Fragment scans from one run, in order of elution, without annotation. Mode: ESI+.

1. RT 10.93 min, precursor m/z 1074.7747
* [1074.7834, 100]
* [679.4594, 29]
* [853.5862, 28]
* [505.3390, 28]
* [621.4176, 28]
* [87.0430, 28]
* [99.0786, 23]
* [117.0891, 21]
* [563.3835, 21]
* [157.1166, 19]

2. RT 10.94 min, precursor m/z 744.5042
* [744.5060, 100]
* [725.8367, 89]
* [725.4977, 56]
* [726.1705, 37]
* [742.5122, 27]
* [742.8478, 16]
* [726.5042, 16]
* [87.0425, 11]
* [200.1234, 8]
* [203.1234, 7]

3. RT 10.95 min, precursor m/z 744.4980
* [744.5011, 100]
* [725.4985, 92]
* [725.8286, 61]
* [726.1681, 53]
* [742.5082, 32]
* [742.8431, 25]
* [87.0432, 15]
* [726.8412, 13]
* [726.5082, 10]
* [741.1867, 8]

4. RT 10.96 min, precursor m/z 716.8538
* [467.3090, 100]
* [438.2871, 96]
* [175.1308, 96]
* [496.3239, 85]
* [305.8720, 83]
* [409.2657, 82]
* [117.0902, 78]
* [247.8318, 74]
* [447.2914, 73]
* [99.0793, 70]

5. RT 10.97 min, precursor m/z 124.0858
* [124.0864, 100]
* [83.0587, 3]
* [107.0598, 1]

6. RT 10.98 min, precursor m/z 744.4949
* [744.5031, 100]
* [725.5004, 67]
* [725.8340, 61]
* [726.1671, 44]
* [726.5029, 16]
* [742.8455, 16]
* [742.5093, 15]
* [87.0397, 7]
* [737.1801, 6]
* [81.0302, 6]

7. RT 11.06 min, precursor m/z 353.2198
* [230.1394, 100]
* [231.1425, 15]
* [124.0858, 15]
* [148.0849, 10]
* [149.0872, 5]
* [172.0896, 5]
* [353.2180, 5]
* [330.8832, 4]
* [158.9973, 4]
* [255.1367, 4]

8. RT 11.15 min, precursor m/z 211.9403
* [149.0604, 100]
* [211.9379, 76]
* [170.9133, 48]
* [193.9261, 39]
* [149.9384, 23]
* [105.0348, 20]
* [188.9229, 19]
* [84.9576, 18]
* [197.0108, 17]
* [206.9341, 16]

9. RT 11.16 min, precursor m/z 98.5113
* [87.0028, 100]
* [96.0089, 90]
* [97.0085, 13]
* [90.9452, 7]
* [87.9873, 7]
* [88.0032, 6]
* [88.9508, 5]
* [77.9963, 5]
* [80.9695, 5]
* [82.9939, 5]

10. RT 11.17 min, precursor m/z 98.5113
* [87.0033, 100]
* [96.0083, 81]
* [97.0103, 28]
* [88.0032, 9]
* [80.9444, 8]
* [90.9435, 7]
* [86.9753, 5]
* [86.0036, 5]
* [88.9531, 5]
* [80.9708, 4]

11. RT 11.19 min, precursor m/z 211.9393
* [149.0596, 100]
* [105.0321, 38]
* [193.9261, 38]
* [188.9252, 35]
* [209.0618, 20]
* [106.0355, 14]
* [187.9167, 11]
* [202.9096, 11]
* [188.9771, 11]
* [197.0102, 10]

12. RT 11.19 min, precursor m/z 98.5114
* [87.0027, 100]
* [96.0069, 64]
* [97.0100, 18]
* [88.0030, 9]
* [95.0121, 9]
* [77.9962, 7]
* [96.9909, 5]
* [86.0039, 4]
* [85.9857, 4]
* [80.9738, 3]

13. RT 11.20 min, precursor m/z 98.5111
* [87.0032, 100]
* [96.0079, 53]
* [86.0057, 6]
* [87.9984, 5]
* [74.9549, 4]
* [86.9321, 3]
* [80.9745, 3]
* [95.0120, 3]
* [90.9483, 3]
* [96.1236, 3]

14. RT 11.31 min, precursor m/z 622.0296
* [622.0284, 100]
* [477.9945, 10]
* [570.3853, 10]
* [575.9377, 9]
* [535.0702, 9]
* [456.0115, 8]
* [289.9541, 8]
* [539.7184, 8]
* [485.7165, 8]
* [540.9806, 8]

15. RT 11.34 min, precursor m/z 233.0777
* [233.0757, 100]
* [211.9391, 39]
* [193.9288, 39]
* [105.0328, 38]
* [210.9332, 25]
* [188.9235, 23]
* [170.9146, 21]
* [209.0656, 21]
* [218.0731, 11]
* [155.0217, 10]

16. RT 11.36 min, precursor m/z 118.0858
* [118.0844, 100]
* [94.9422, 15]
* [115.0267, 13]
* [87.0022, 11]
* [99.0747, 8]
* [105.9346, 8]
* [76.9308, 5]

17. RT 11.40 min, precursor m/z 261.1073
* [261.1071, 100]
* [105.0314, 11]
* [201.9954, 11]
* [160.9410, 8]
* [196.9920, 8]
* [172.9520, 8]
* [123.0244, 7]
* [143.1052, 7]
* [178.9797, 7]
* [226.9402, 7]

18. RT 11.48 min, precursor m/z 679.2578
* [365.1319, 100]
* [337.0997, 32]
* [366.1501, 12]
* [562.7001, 9]
* [239.0163, 8]
* [528.2914, 7]
* [619.5436, 6]
* [163.0752, 6]
* [586.7657, 6]
* [513.2614, 6]

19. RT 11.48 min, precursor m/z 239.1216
* [163.0741, 100]
* [105.0329, 36]
* [188.9248, 26]
* [117.0909, 18]
* [164.0796, 16]
* [211.9384, 15]
* [150.9836, 12]
* [170.9117, 10]
* [106.0465, 10]
* [192.9192, 9]

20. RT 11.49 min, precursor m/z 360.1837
* [163.0753, 100]
* [105.0321, 15]
* [164.0769, 14]
* [314.8754, 10]
* [296.8672, 9]
* [332.8820, 5]
* [285.8966, 5]
* [305.8660, 4]
* [295.8819, 4]
* [168.9775, 4]

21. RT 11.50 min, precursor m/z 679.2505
* [365.1373, 100]
* [337.1077, 32]
* [366.1388, 24]
* [338.1052, 13]
* [499.7699, 9]
* [590.2334, 8]
* [633.7987, 8]
* [482.7398, 7]
* [639.8484, 7]
* [388.8514, 7]

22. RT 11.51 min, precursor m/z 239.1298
* [163.0744, 100]
* [105.0322, 40]
* [170.9147, 21]
* [180.9072, 10]
* [164.0784, 8]
* [188.9228, 8]
* [177.1055, 7]
* [106.0332, 7]
* [166.9223, 6]
* [105.0070, 6]

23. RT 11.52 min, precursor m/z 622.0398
* [455.9904, 100]
* [245.9382, 93]
* [556.7093, 93]
* [380.4561, 91]
* [558.0153, 84]
* [594.3527, 84]
* [469.5386, 77]
* [285.9730, 65]
* [290.9142, 65]
* [474.1888, 65]

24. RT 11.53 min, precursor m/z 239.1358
* [163.0758, 100]
* [105.0325, 53]
* [211.9342, 19]
* [178.9481, 13]
* [188.9266, 12]
* [216.9235, 11]
* [188.9047, 8]
* [214.9198, 8]
* [168.0120, 7]
* [164.0771, 7]

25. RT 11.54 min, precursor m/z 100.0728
* [100.0745, 100]
* [88.0023, 18]
* [90.9476, 16]
* [80.9734, 10]

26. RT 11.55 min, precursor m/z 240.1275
* [163.0744, 100]
* [105.0313, 41]
* [193.9306, 17]
* [188.9210, 17]
* [215.9107, 16]
* [211.9434, 15]
* [171.9172, 14]
* [160.9360, 12]
* [170.9155, 10]
* [226.9472, 10]

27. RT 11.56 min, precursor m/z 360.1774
* [163.0743, 100]
* [164.0780, 12]
* [105.0333, 11]
* [256.8987, 3]
* [252.9180, 3]
* [314.8823, 3]
* [212.9826, 3]
* [216.8942, 3]
* [253.9640, 2]
* [295.8627, 2]

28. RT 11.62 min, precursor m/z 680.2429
* [365.1351, 100]
* [337.1077, 41]
* [338.1181, 11]
* [366.1384, 9]
* [338.6628, 6]
* [562.2502, 6]
* [99.0401, 6]
* [538.9345, 6]
* [105.0321, 5]
* [599.3542, 5]

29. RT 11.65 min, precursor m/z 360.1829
* [163.0751, 100]
* [105.0326, 18]
* [164.0819, 12]
* [267.8854, 4]
* [268.9048, 3]
* [347.8452, 3]
* [261.0996, 3]
* [311.7736, 3]
* [311.8278, 3]
* [163.1433, 3]

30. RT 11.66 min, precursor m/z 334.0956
* [149.0592, 100]
* [150.0646, 12]
* [105.0328, 5]
* [250.8758, 2]
* [197.0186, 2]
* [330.8451, 1]
* [282.8845, 1]
* [151.0633, 1]
* [268.8845, 1]
* [270.9042, 1]

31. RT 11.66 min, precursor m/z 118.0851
* [118.0859, 100]
* [103.0049, 10]
* [89.0553, 7]

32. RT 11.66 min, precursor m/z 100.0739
* [100.0746, 100]
* [97.0063, 8]
* [83.0848, 8]

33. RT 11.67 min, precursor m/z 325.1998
* [325.1991, 100]
* [318.8692, 10]
* [198.0186, 9]
* [322.9705, 9]
* [213.0528, 8]
* [126.9846, 8]
* [172.9548, 7]
* [101.0403, 7]
* [105.0263, 7]
* [149.9404, 7]

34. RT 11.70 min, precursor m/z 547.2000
* [337.1027, 100]
* [338.1085, 15]
* [233.0772, 11]
* [451.0616, 8]
* [430.3171, 6]
* [469.0604, 6]
* [347.0377, 6]
* [420.8613, 5]
* [373.8252, 5]
* [186.0342, 5]

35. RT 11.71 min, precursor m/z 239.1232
* [163.0747, 100]
* [105.0322, 34]
* [117.0900, 19]
* [99.0787, 8]
* [169.0396, 8]
* [170.9149, 8]
* [180.9125, 8]
* [178.9465, 8]
* [149.0087, 7]
* [205.9330, 6]

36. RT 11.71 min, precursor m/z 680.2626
* [365.1344, 100]
* [337.1069, 45]
* [366.1398, 23]
* [365.0908, 15]
* [338.1095, 8]
* [406.8625, 5]
* [109.9529, 5]
* [566.2698, 4]
* [366.1955, 4]
* [416.8103, 4]

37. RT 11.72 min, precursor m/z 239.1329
* [163.0746, 100]
* [105.0327, 30]
* [188.9222, 15]
* [178.9471, 13]
* [193.9330, 13]
* [191.0258, 11]
* [164.0731, 9]
* [204.9403, 9]
* [188.8807, 8]
* [159.9404, 7]

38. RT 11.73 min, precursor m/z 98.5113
* [87.0027, 100]
* [96.0082, 83]
* [97.0081, 40]
* [90.9485, 34]
* [80.9723, 23]

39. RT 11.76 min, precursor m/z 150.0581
* [105.0335, 100]
* [146.0305, 6]
* [146.9748, 6]
* [106.0358, 6]

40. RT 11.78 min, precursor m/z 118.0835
* [118.0845, 100]
* [94.9433, 4]
* [76.9291, 4]

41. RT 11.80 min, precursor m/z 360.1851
* [163.0747, 100]
* [105.0330, 26]
* [164.0762, 11]
* [301.8419, 4]
* [270.8687, 3]
* [296.8702, 3]
* [312.3657, 3]
* [318.0557, 3]
* [355.9177, 2]
* [313.8433, 2]

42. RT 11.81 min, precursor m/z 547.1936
* [337.1064, 100]
* [338.1088, 26]
* [233.0785, 14]
* [339.1097, 4]
* [507.7951, 4]
* [221.9982, 4]
* [505.7646, 4]
* [297.8379, 4]
* [526.9901, 3]
* [105.0336, 3]

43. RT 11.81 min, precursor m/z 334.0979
* [149.0590, 100]
* [150.0631, 13]
* [105.0319, 7]
* [330.8531, 4]
* [293.7279, 2]
* [151.0663, 2]
* [170.9129, 1]
* [148.0338, 1]
* [310.3724, 1]
* [261.1100, 1]

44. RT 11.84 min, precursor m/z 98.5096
* [87.0038, 100]
* [96.0086, 83]
* [95.0093, 24]
* [95.9655, 23]
* [90.9469, 20]

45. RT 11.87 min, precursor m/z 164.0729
* [105.0323, 100]
* [124.0924, 10]
* [143.0336, 9]
* [77.0370, 9]
* [106.0393, 8]
* [119.0063, 7]
* [161.0088, 6]
* [134.9514, 5]

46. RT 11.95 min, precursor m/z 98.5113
* [87.0030, 100]
* [77.9987, 62]
* [86.0254, 54]
* [96.0099, 48]
* [97.0075, 41]
* [80.9727, 29]

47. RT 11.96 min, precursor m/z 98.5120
* [87.0026, 100]
* [80.9737, 21]
* [96.0094, 10]

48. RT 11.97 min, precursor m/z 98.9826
* [98.9830, 100]
* [87.0045, 27]
* [77.9976, 11]
* [96.0032, 10]

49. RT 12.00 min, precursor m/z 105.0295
* [105.0317, 100]
* [77.0340, 16]
* [97.0056, 8]
* [95.0481, 5]

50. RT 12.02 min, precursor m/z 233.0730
* [105.0311, 100]
* [211.9411, 67]
* [209.0703, 45]
* [179.0062, 38]
* [158.1993, 31]
* [197.0102, 28]
* [136.9286, 25]
* [201.8545, 24]
* [173.0778, 23]
* [202.1276, 23]

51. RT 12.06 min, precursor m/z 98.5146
* [96.0078, 100]
* [87.0016, 84]
* [86.0073, 25]
* [96.0379, 15]

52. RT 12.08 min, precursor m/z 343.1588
* [163.0746, 100]
* [105.0334, 26]
* [164.0778, 15]
* [106.0352, 4]
* [148.9858, 3]
* [254.8616, 3]
* [281.0431, 3]
* [283.0175, 2]
* [228.9182, 2]
* [295.8770, 2]

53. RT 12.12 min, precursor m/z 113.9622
* [113.9624, 100]
* [90.9466, 57]
* [100.9441, 23]
* [108.9573, 18]

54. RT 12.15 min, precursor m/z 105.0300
* [105.0320, 100]
* [77.0369, 13]
* [95.0466, 9]
* [96.9981, 5]

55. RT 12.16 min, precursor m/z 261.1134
* [143.1070, 100]
* [194.9865, 59]
* [169.9982, 50]
* [178.9826, 45]
* [251.0815, 39]
* [121.0938, 38]
* [174.9948, 38]
* [222.8414, 38]
* [225.1215, 38]
* [179.0008, 35]

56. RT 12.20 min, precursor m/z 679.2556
* [365.1380, 100]
* [337.1021, 47]
* [366.1357, 30]
* [468.0270, 7]
* [338.1119, 6]
* [391.2334, 5]
* [543.6711, 5]
* [545.9308, 4]
* [129.0483, 4]
* [366.0876, 4]

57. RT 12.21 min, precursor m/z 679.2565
* [365.1339, 100]
* [337.1049, 41]
* [338.1063, 26]
* [366.1394, 25]
* [558.0294, 7]
* [491.6603, 7]
* [285.7965, 6]
* [340.1045, 5]
* [339.1149, 5]
* [650.3046, 5]

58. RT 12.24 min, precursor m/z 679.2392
* [365.1352, 100]
* [337.1031, 50]
* [366.1377, 23]
* [338.1056, 13]
* [365.0962, 10]
* [366.0632, 6]
* [105.0357, 5]
* [367.1460, 5]
* [249.0596, 5]
* [660.7123, 5]

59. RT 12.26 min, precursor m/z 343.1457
* [163.0747, 100]
* [105.0319, 22]
* [164.0789, 18]
* [163.0438, 4]
* [106.0361, 4]
* [283.0190, 4]
* [149.0499, 3]
* [165.0282, 2]
* [247.8966, 2]
* [287.8587, 2]

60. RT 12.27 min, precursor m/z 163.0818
* [105.0335, 100]
* [95.0502, 11]
* [145.0637, 9]
* [104.9474, 7]
* [84.9599, 6]
* [131.0450, 6]

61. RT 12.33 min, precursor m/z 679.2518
* [365.1356, 100]
* [337.1034, 41]
* [366.1366, 21]
* [338.1108, 10]
* [149.0606, 7]
* [367.1399, 5]
* [300.1357, 5]
* [366.2055, 4]
* [501.0986, 4]
* [382.9735, 4]

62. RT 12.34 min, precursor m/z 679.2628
* [365.1363, 100]
* [337.1030, 71]
* [366.1398, 25]
* [338.1179, 8]
* [471.7614, 7]
* [413.9688, 6]
* [589.2606, 6]
* [531.6666, 6]
* [597.5131, 5]
* [339.1129, 5]

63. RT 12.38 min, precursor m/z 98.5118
* [96.0072, 100]
* [87.0032, 76]
* [87.0526, 16]
* [96.9976, 13]
* [95.0098, 12]
* [88.0177, 11]
* [88.0023, 11]

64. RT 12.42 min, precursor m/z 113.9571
* [90.9467, 100]
* [100.9416, 40]
* [108.9559, 6]

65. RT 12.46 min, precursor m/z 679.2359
* [365.1373, 100]
* [337.1032, 34]
* [366.1374, 17]
* [215.0264, 5]
* [181.0364, 4]
* [451.8703, 4]
* [574.3412, 4]
* [367.1346, 4]
* [261.7599, 4]
* [567.8693, 4]

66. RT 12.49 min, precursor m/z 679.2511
* [365.1345, 100]
* [337.1041, 41]
* [366.1419, 19]
* [338.1065, 6]
* [378.2919, 4]
* [515.1069, 4]
* [243.0943, 3]
* [658.7014, 3]
* [484.0287, 3]
* [335.1415, 3]

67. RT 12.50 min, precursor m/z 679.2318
* [365.1339, 100]
* [337.1055, 58]
* [366.1366, 19]
* [338.1054, 11]
* [350.7834, 5]
* [476.9452, 5]
* [375.0837, 5]
* [583.5068, 4]
* [527.3651, 4]
* [339.1028, 4]

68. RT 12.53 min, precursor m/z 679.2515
* [365.1358, 100]
* [337.1037, 73]
* [366.1399, 45]
* [337.0505, 12]
* [508.0146, 7]
* [338.1033, 7]
* [419.9067, 6]
* [611.2692, 6]
* [581.9639, 5]
* [618.8878, 5]

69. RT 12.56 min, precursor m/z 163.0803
* [105.0320, 100]
* [136.9522, 6]
* [145.0991, 6]
* [135.1075, 5]
* [98.9556, 5]
* [139.9769, 5]
* [127.9511, 5]
* [144.9910, 5]
* [141.9762, 5]
* [124.0680, 4]

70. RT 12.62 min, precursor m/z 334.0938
* [149.0585, 100]
* [150.0644, 12]
* [330.8408, 4]
* [105.0326, 3]
* [99.0434, 3]
* [167.1896, 2]
* [312.0271, 2]
* [149.9832, 2]
* [318.8459, 2]
* [154.9099, 2]

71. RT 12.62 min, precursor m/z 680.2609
* [365.1361, 100]
* [337.1042, 62]
* [366.1383, 30]
* [338.1081, 12]
* [367.1403, 11]
* [528.1572, 5]
* [494.2884, 5]
* [324.8648, 5]
* [449.0826, 4]
* [363.8079, 4]

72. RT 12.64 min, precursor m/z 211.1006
* [149.0593, 100]
* [105.0332, 44]
* [150.0611, 18]
* [106.0364, 5]
* [186.9340, 4]
* [135.0562, 4]
* [158.9067, 4]
* [77.0380, 3]
* [109.1036, 3]
* [206.9274, 3]

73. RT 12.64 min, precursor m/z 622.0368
* [337.0988, 100]
* [332.9548, 57]
* [540.0020, 46]
* [149.0574, 43]
* [381.0787, 37]
* [338.1138, 35]
* [113.0571, 34]
* [280.7864, 34]
* [603.9718, 34]
* [331.9154, 33]

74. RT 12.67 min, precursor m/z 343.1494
* [163.0748, 100]
* [105.0329, 27]
* [164.0772, 11]
* [165.0840, 5]
* [163.0097, 5]
* [150.9830, 4]
* [278.7816, 4]
* [295.8156, 3]
* [149.0562, 3]
* [91.0537, 3]

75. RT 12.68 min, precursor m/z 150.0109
* [105.0325, 100]
* [77.0373, 16]
* [106.0396, 5]

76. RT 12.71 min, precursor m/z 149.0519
* [105.0326, 100]
* [106.0371, 13]
* [122.9968, 6]
* [88.9787, 5]
* [133.0076, 5]
* [104.0068, 4]

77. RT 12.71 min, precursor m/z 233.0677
* [105.0319, 100]
* [209.0677, 74]
* [160.9900, 50]
* [224.9081, 45]
* [211.9352, 37]
* [218.0732, 37]
* [215.0222, 30]
* [118.9421, 29]
* [181.0133, 29]
* [146.1046, 28]

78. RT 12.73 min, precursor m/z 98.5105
* [87.0024, 100]
* [96.0084, 46]
* [90.9471, 16]
* [86.0078, 14]
* [85.9358, 13]
* [86.9803, 6]

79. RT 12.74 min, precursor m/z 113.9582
* [90.9461, 100]
* [100.9421, 14]
* [101.9457, 7]
* [108.9512, 6]
* [91.9393, 5]

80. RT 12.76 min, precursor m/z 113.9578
* [90.9465, 100]
* [108.9558, 26]
* [100.9397, 6]

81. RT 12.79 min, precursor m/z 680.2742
* [365.1362, 100]
* [337.1041, 43]
* [366.1413, 11]
* [338.1074, 7]
* [222.0949, 5]
* [365.0717, 4]
* [226.9333, 4]
* [293.2347, 3]
* [630.7412, 3]
* [557.9858, 3]

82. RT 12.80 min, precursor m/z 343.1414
* [163.0747, 100]
* [105.0317, 26]
* [164.0790, 11]
* [149.0629, 5]
* [150.0623, 4]
* [283.0216, 4]
* [341.2688, 3]
* [223.8497, 3]
* [295.1012, 3]
* [164.2132, 2]

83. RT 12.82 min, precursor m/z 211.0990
* [149.0590, 100]
* [105.0316, 31]
* [150.0617, 11]
* [194.9833, 5]
* [149.0103, 4]
* [106.0388, 4]
* [193.9275, 4]
* [98.9897, 3]
* [123.0410, 3]
* [197.0097, 2]

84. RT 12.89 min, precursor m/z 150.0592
* [105.0310, 100]
* [150.0611, 94]
* [130.0323, 15]
* [132.8985, 15]
* [106.0402, 13]
* [132.0088, 12]
* [99.0030, 12]
* [99.9673, 12]
* [133.0847, 12]
* [110.8806, 11]

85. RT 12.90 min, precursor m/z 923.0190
* [923.0153, 100]
* [789.9904, 59]
* [677.9821, 43]
* [321.9286, 23]
* [565.9564, 18]
* [247.9312, 13]
* [453.9422, 11]
* [790.9859, 10]
* [675.9794, 10]
* [451.9498, 10]

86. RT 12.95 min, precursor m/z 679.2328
* [365.1348, 100]
* [337.1049, 62]
* [338.1145, 15]
* [366.1402, 14]
* [149.0646, 7]
* [366.1054, 7]
* [214.7599, 5]
* [511.5098, 5]
* [252.9179, 4]
* [340.9176, 4]

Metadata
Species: Homo sapiens
MS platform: maXis
Study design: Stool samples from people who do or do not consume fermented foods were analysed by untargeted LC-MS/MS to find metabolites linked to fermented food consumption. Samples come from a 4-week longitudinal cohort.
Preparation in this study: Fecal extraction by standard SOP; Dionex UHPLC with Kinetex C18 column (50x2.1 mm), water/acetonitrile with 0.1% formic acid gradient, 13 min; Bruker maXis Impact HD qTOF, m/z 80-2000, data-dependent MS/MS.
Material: feces
Study: Danone fermentation study
Accession: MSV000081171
